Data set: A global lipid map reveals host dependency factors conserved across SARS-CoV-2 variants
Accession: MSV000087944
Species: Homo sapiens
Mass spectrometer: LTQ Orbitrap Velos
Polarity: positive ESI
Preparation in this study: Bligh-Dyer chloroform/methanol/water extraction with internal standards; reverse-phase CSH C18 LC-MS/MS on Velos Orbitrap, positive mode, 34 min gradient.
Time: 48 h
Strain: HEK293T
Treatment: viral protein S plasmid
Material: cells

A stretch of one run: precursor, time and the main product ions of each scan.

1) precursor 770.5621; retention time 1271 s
184.0454	29
627.6253	9
628.6052	18
629.5760	100
630.2764	3
711.4232	3
726.5513	3
727.6365	2

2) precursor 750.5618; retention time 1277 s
146.9821	3
164.0089	2
184.0740	100
185.0776	27
186.0785	10
707.4970	2

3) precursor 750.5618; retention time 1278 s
184.0573	100
185.0857	25
186.1279	3
359.3772	6
364.3609	5
386.4386	3
392.3610	9
608.6609	4
609.7308	3
625.6436	10
626.6806	26
627.6912	3
652.4470	3
663.5273	10
706.6884	26
707.6006	25

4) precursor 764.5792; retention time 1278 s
184.0910	2
361.3525	3
378.3284	100
378.9659	3
387.3381	56
404.3640	15
623.6696	2
746.6229	19

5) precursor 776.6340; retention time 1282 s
184.0349	100
185.0639	23
186.0197	9
385.2969	13
390.3582	2
392.2642	29
413.4124	2
635.6327	3
652.5762	5
732.5317	6
733.6343	11
758.6147	7

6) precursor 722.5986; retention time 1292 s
184.0742	100
185.0777	25
186.0786	11

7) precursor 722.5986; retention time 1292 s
184.0686	100
185.0582	29
186.0725	11

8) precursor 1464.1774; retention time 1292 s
720.6753	100
721.6913	82
734.7317	11
735.6980	8
744.7073	68
745.7130	58
758.6708	13
759.7200	11
903.7712	5
904.8007	5
927.8292	6
928.7623	9
1406.2354	8

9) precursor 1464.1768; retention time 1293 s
719.7562	6
720.6976	100
734.6898	11
744.5981	78
758.6315	12
903.6868	5
927.7343	7
1405.2861	4

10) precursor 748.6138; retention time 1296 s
184.0257	100
184.9944	26
186.0165	9
607.5349	6
705.4695	39

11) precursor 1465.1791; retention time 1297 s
720.0046	8
720.6948	78
721.6465	84
722.6744	5
734.6267	14
735.6960	11
746.5847	100
747.6252	91
760.6954	13
761.6744	15
903.8545	7
904.8103	9
929.6857	7
930.6926	8
1407.0858	4
1408.2305	9

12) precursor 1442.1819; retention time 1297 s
720.5826	59
721.5521	100
722.5667	58
734.6680	9
735.5962	13
736.6259	9
903.5861	3
904.6077	12
905.6271	6
1382.3136	3
1383.1536	6

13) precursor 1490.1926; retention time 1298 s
720.5577	100
721.5895	71
734.6152	14
735.6973	7
743.6063	5
744.5840	55
745.5981	37
746.6100	69
747.6097	61
758.6243	14
759.5648	6
760.7137	7
761.6128	6
770.5798	65
771.5940	55
784.6019	10
785.6670	10
928.7799	7
953.7621	5
954.7433	8
1117.5273	5
1432.0227	15

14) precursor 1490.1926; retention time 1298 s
504.3327	2
683.7542	2
720.5742	100
734.6085	13
742.5980	7
743.5867	14
744.5979	54
745.9880	12
746.6439	76
758.6802	13
760.6549	10
768.6311	6
769.7488	13
770.6276	73
784.6545	12
903.5239	4
927.5968	8
929.6626	3
953.7346	7
1431.2740	10

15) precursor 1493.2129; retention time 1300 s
721.6690	2
746.6667	100
747.6871	76
748.5345	3
760.7067	15
761.7766	12
772.6829	2
929.6705	9
930.7533	8
1434.2306	4

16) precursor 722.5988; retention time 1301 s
184.0741	100
185.0777	26
186.0785	11

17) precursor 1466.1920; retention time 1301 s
720.5624	93
721.6295	2
734.6745	15
746.5878	100
760.6107	17
903.5685	7
929.7495	7
1407.2639	6

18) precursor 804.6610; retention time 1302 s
184.0557	16
186.0888	8
385.3484	12
386.3256	20
387.3569	9
390.4172	8
418.4183	31
419.3602	44
420.3221	30
605.6561	36
619.6688	100
656.6107	9
663.5905	76
664.5050	7
672.0484	7
744.7226	9
745.5461	40
746.6945	29
761.6451	62
768.7736	9
786.5551	13
787.8528	7

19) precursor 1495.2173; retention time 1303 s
746.0339	5
746.8048	51
747.6772	100
748.6615	97
749.6652	35
760.6884	7
761.6634	18
762.7057	15
763.6855	5
929.5800	3
930.7004	9
931.6838	11
932.7721	4
1435.4580	3
1436.1998	7

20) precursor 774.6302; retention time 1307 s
184.0298	100
185.0173	18
186.0286	4
731.4564	10

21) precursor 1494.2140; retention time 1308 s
745.9910	5
746.6836	52
747.6519	100
748.6233	53
760.6774	7
761.6721	16
762.6962	8
871.7499	2
929.7888	4
930.7430	7
931.7664	8
1435.2734	7

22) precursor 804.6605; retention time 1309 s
292.2790	4
389.4011	2
390.2736	100
415.3033	55
538.3142	2
619.5683	4
663.5310	11
746.6953	2
786.6156	14

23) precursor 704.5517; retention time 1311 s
95.0858	3
97.1011	5
184.0735	6
266.2851	8
267.2883	10
268.2914	3
295.9890	3
313.2740	7
314.2798	11
315.2802	7
318.0195	3
323.9401	3
339.2909	52
340.2941	100
341.2968	65
356.1235	4
364.2617	6
365.2646	11
366.2680	6
544.2898	3
547.1952	3
650.8742	3

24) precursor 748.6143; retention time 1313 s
184.0468	100
185.0721	29
186.0506	9

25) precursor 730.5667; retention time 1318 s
339.3115	16
340.3421	24
390.3199	52
391.3098	100
392.3057	59
711.3576	2
712.6026	30

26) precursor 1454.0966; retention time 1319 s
720.5889	100
733.5991	31
734.6226	25
748.6735	24
805.7373	7
819.7430	3
822.5043	8
848.3707	11
975.9818	12
1144.9700	18
1395.3712	19
1437.9764	14

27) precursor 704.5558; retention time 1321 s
339.3595	4
340.3525	6
341.2863	3
364.2834	11
365.2885	14
366.2904	9
392.3316	3
393.3264	4
394.3805	3
563.5627	100
686.6199	6

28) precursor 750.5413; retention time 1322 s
95.0859	6
97.1017	2
109.1016	4
120.9667	31
121.1017	4
135.1176	3
145.9984	9
164.0091	77
184.0742	6
185.0779	2
186.0786	3
265.2538	4
287.2745	3
305.2853	11
412.2603	6
441.2397	18
443.2552	4
587.5425	30
609.5245	27
627.5353	4
707.5020	100
750.5433	29

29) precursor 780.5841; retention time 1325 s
387.3040	26
388.3056	50
389.3026	30
392.3228	66
393.3163	100
394.3051	48
639.5714	16
721.5429	38
737.5749	9
761.6342	7
762.6246	33

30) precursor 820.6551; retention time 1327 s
184.1532	11
552.6464	2
633.7620	3
634.6804	4
635.6518	18
637.7947	2
677.7667	3
678.5944	2
679.6403	7
759.6812	3
760.7382	12
761.6406	61
762.6520	100
777.6248	3
802.6918	2

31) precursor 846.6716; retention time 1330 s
184.1226	17
578.3170	3
661.6119	76
684.7347	5
705.6721	7
786.6071	3
788.5764	100

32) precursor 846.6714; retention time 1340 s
661.6842	100
705.6795	15
786.6337	3
787.7388	3
788.6912	21

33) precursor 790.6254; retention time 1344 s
125.0004	2
184.0742	100
185.0778	20
186.0786	6
506.2637	2

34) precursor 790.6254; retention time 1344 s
184.0345	100
185.0155	23
186.0026	5
441.2641	3
506.3231	10
508.3128	4
746.5388	4
747.6257	5

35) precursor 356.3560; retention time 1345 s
97.0353	2
109.1109	2
126.1555	5
229.2768	4
249.1990	2
270.1512	3
274.2696	2
281.2375	2
282.2958	2
310.7041	3
338.3866	100
339.4130	24

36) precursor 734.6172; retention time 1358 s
184.0556	16
313.3300	3
493.1915	3
494.3682	4
537.6302	10
555.5345	15
593.5823	100
614.6436	3
636.5943	17

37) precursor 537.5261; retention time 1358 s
113.1306	8
123.1199	6
139.0735	2
141.0787	24
151.1684	4
155.1264	24
225.2098	37
239.2581	15
257.3123	14
281.2423	100
282.3542	9
296.7248	3
299.3557	7
309.2303	2
519.5270	6
520.2968	2

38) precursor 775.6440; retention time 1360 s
184.0592	67
185.0700	7
379.4251	4
386.3172	6
392.4369	4
393.4407	4
414.4630	4
511.4402	4
632.6624	21
633.6163	15
634.6698	100
635.8369	4
650.6912	37
651.6975	62
655.6215	7
677.6378	26
715.7369	5
716.5944	8
717.6767	37
731.5594	5
732.5557	11
733.5818	22

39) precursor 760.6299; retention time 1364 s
184.0527	60
605.6019	14
619.5758	100
620.2632	3
662.7428	3

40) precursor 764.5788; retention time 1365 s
95.0860	3
109.1015	2
120.9666	9
145.9983	2
164.0090	15
184.0741	14
185.0776	3
250.2540	11
262.2541	100
264.2696	6
279.2696	4
280.2646	11
340.3588	2
481.2710	3
584.5793	3
586.5953	4
601.5574	4
602.5894	4
623.5400	6
639.5915	2
721.5166	16

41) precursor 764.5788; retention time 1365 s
184.0944	7
262.2718	68
386.2892	5
442.4295	2
481.3749	2
499.4105	2
572.5938	5
584.6068	100
586.7065	16
601.6703	4
602.6589	34
603.6644	2
623.6293	6
639.7270	12
640.7484	5
641.6715	4
720.9009	8
721.6254	100
746.6465	2

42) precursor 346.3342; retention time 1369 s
81.0485	9
83.0620	6
93.0467	6
95.0320	8
98.1016	7
107.1432	5
109.0678	5
111.1324	4
112.1540	4
115.0987	5
121.0818	21
123.1216	4
125.1013	5
135.0697	20
136.1387	5
139.1344	5
149.1298	11
158.1817	5
253.3189	12
254.2945	50
271.3253	18
272.3055	100

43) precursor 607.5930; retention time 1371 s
98.8522	5
98.9628	4
110.9698	4
131.1669	4
144.9124	5
158.9751	4
210.9978	4
246.9544	5
358.2994	5
413.8367	6
439.2058	8
450.1195	5
451.3465	5
495.2671	100
537.3188	13
551.3296	73
551.4015	4
568.7100	6

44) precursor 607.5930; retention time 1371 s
299.3427	20
300.3236	27
301.2823	25
302.2041	3
342.3988	5
347.4037	23
454.4553	2
495.3930	7
537.3854	9
551.3737	100
570.5870	7
571.6876	7
572.7153	75
588.7095	2
589.6837	14
590.6439	59

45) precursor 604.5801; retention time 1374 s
264.3161	100
265.2545	7
282.3191	11
299.2673	47
321.3288	3
325.3925	3
336.3471	3
345.3867	32
347.3765	13
348.3981	4
361.3836	3
569.5456	59
574.6652	19
586.0535	8
586.6966	97
587.5909	54

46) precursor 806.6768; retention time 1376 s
364.2312	6
385.3609	6
386.3267	12
387.3342	9
389.4169	5
390.4175	5
392.3264	100
415.3505	63
416.2222	4
417.4476	5
418.3669	17
420.3250	33
421.3428	50
422.3188	31
446.3253	5
497.3589	16
523.4183	4
551.3967	9
665.5974	26
747.7623	5
748.7723	10
788.7802	27

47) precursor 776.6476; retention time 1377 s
184.0410	98
185.0006	18
186.0832	5
414.2407	7
483.2470	4
635.5454	13
653.5811	5
733.5125	100

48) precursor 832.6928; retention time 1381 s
184.0855	15
415.3357	59
417.7640	12
418.3714	100
492.5012	56
493.4869	19
523.3751	14
538.3619	8
565.7585	11
605.7366	8
633.6921	11
647.6661	64
691.6948	84
771.9810	11
772.6718	46
773.6698	48
774.6530	65
788.6021	14
789.6921	13
790.5861	9
813.7654	10
814.8553	23

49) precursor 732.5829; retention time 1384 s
95.0860	5
109.1021	3
184.0742	100
233.2486	3
266.2860	7
267.2893	7
305.3140	3
339.2936	5
340.2954	7
341.2992	5
364.2616	7
365.2662	12
366.2707	7
367.3221	48
368.3256	83
368.3687	3
369.3288	58
486.9021	3
515.7532	3
530.3635	3
652.9471	3
659.6584	3

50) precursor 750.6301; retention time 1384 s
184.0906	100
185.0665	27
186.1389	12
750.6311	3

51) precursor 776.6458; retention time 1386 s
184.0746	100
185.0809	19
186.0909	7
776.6514	4

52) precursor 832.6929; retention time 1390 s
387.3003	33
418.3301	4
446.2964	100
446.9477	3
510.4158	2
633.7206	3
647.6815	9
652.4864	2
691.5934	16
708.7782	3
709.5921	3
729.8371	4
730.7554	5
731.5674	33
745.5421	2
750.6321	5
769.5377	3
773.6932	5
774.5648	45
788.6987	13
789.6346	17
814.7834	10

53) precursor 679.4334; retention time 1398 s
511.2796	11
566.1211	3
567.3925	45
622.0162	4
623.3505	100
647.8708	2
661.5375	8
662.5212	23

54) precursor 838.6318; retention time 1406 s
146.9825	100
265.2538	2
467.2552	4
633.5845	43
652.6028	3
653.6072	9
654.6100	30
655.5640	65
777.5991	2
778.6029	14
779.5583	24
838.6338	11

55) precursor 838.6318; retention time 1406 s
655.6420	13
777.8138	5
778.8565	37
779.8871	100

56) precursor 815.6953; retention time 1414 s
184.0399	100
185.0646	21
186.0567	5
755.7706	3
796.7597	17
797.8456	14

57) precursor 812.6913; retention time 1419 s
128.9689	4
141.1697	3
146.9829	8
150.0551	4
184.0743	100
193.1552	4
207.9990	27
264.2691	15
265.2735	12
382.0338	4
411.9241	4
425.6978	4
468.6848	4
575.3965	4
605.5609	6
611.7524	4
627.5572	4
634.5208	4
659.5411	4
705.4037	6
708.2476	4
753.5755	11

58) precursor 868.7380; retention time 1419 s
184.0620	16
463.3312	2
528.3524	7
630.6674	16
648.6187	9
683.7871	2
781.7764	2
792.6683	100
808.5992	5
809.7677	11
810.6993	37
825.7364	3

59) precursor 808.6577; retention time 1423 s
392.3513	43
627.7818	100
645.7723	42
749.6429	42

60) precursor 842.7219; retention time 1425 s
184.0659	29
604.7472	19
622.5590	8
657.7812	4
766.6415	100
767.3230	4
782.5991	6
783.8006	17
784.6664	42
785.6409	2
799.7074	8
842.7131	8
